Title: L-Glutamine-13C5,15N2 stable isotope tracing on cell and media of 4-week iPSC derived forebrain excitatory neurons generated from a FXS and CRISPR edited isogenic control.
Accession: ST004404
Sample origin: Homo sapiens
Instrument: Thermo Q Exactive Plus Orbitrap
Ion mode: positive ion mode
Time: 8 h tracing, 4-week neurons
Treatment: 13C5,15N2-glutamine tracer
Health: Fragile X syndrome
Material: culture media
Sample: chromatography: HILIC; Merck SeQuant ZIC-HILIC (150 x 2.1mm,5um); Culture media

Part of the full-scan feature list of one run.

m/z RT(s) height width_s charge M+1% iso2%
121.088 775 5.4e4 19 - - -
110.097 775 4.3e4 17 - - -
160.116 775 4.3e4 35 - - -
175.104 776 8.4e4 14 - - -
779.518 776 7.9e4 7 - - -
175.135 776 7.3e4 23 - - -
165.102 776 6.1e4 210 - - -
200.238 776 5.2e4 12 - - -
106.053 776 5.2e4 77 - - -
139.098 776 5.0e4 55 - - -
286.958 776 4.9e4 33 - - -
191.180 776 4.6e4 83 - - -
89.055 776 4.5e4 10 - - -
714.892 778 7.7e4 14 - - -
182.093 778 6.2e4 16 - - -
83.050 778 5.5e4 167 - - -
164.113 778 5.3e4 16 - - -
244.033 778 5.1e4 29 - - -
339.042 778 5.1e4 19 - - -
238.180 778 4.8e4 22 - - -
160.181 778 4.7e4 51 - - -
119.061 778 4.3e4 9 - - -
127.123 778 4.2e4 20 - - -
325.903 778 3.7e4 36 - - -
130.098 779 4.0e5 22 - - -
158.093 779 3.6e5 22 - - -
180.136 779 3.0e5 20 - - -
219.083 779 2.6e5 19 - - -
714.726 779 1.3e5 22 - - -
237.196 779 6.0e4 33 - - -
290.269 779 5.6e4 25 - - -
126.103 779 5.4e4 96 - - -
162.113 779 5.4e4 48 - - -
314.269 779 5.0e4 23 - - -
133.076 779 4.9e4 61 - - -
121.101 779 4.9e4 9 - - -
115.070 779 4.6e4 26 - - -
308.091 779 4.4e4 89 - - -
225.129 779 4.3e4 12 - - -
143.118 779 4.2e4 26 - - -
168.069 779 4.1e4 16 - - -
240.143 779 4.1e4 22 - - -
119.090 779 4.1e4 10 - - -
174.149 779 4.0e4 14 - - -
83.061 781 7.8e5 197 - - -
197.101 781 6.5e5 22 - - -
89.108 781 6.4e5 29 - - -
176.116 781 5.7e5 22 1 7 -
70.066 781 5.1e5 368 - - -
386.207 781 3.2e5 14 - - -
396.228 781 1.3e5 17 - - -
317.060 781 1.3e5 19 - - -
714.808 781 9.8e4 9 - - -
182.136 781 9.5e4 17 - - -
238.115 781 8.5e4 17 - - -
212.212 781 7.4e4 80 - - -
213.075 781 7.0e4 14 - - -
195.138 781 5.5e4 38 - - -
268.212 781 5.5e4 12 - - -
205.004 781 5.4e4 103 - - -
164.107 781 4.9e4 71 - - -
212.165 781 4.5e4 30 - - -
221.074 781 4.1e4 25 - - -
114.103 781 3.9e4 20 - - -
181.108 781 3.5e4 10 - - -
175.113 782 2.4e5 23 - - -
203.121 782 1.0e5 20 - - -
167.093 782 7.9e4 102 - - -
129.055 782 6.3e4 202 - - -
295.078 782 5.8e4 19 - - -
135.115 782 5.2e4 26 - - -
235.057 782 5.2e4 12 - - -
186.124 782 5.1e4 51 - - -
75.094 782 4.3e4 9 - - -
150.066 782 3.9e4 15 - - -
234.149 782 3.9e4 22 - - -
332.280 782 3.8e4 19 - - -
213.094 782 3.6e4 19 - - -
219.109 784 2.8e5 19 - - -
177.123 784 1.3e5 23 - - -
157.109 784 8.9e4 19 - - -
175.107 784 7.4e4 23 - - -
181.123 784 4.3e4 38 - - -
222.149 784 3.5e4 15 - - -
230.125 785 8.2e4 32 - - -
237.081 785 6.4e4 20 - - -
284.961 785 5.4e4 177 - - -
317.047 785 5.3e4 20 - - -
310.216 786 3.2e4 9 - - -
111.044 788 5.2e4 97 - - -
297.242 788 4.4e4 54 - - -
388.181 788 4.0e4 15 - - -
373.322 788 3.8e4 33 - - -
162.097 789 4.0e4 9 - - -
116.082 789 3.4e4 15 - - -
117.091 791 4.7e4 54 - - -
314.269 791 4.0e4 19 - - -
89.055 791 3.4e4 15 - - -
160.116 792 3.9e4 12 - - -
209.190 792 3.6e4 32 - - -
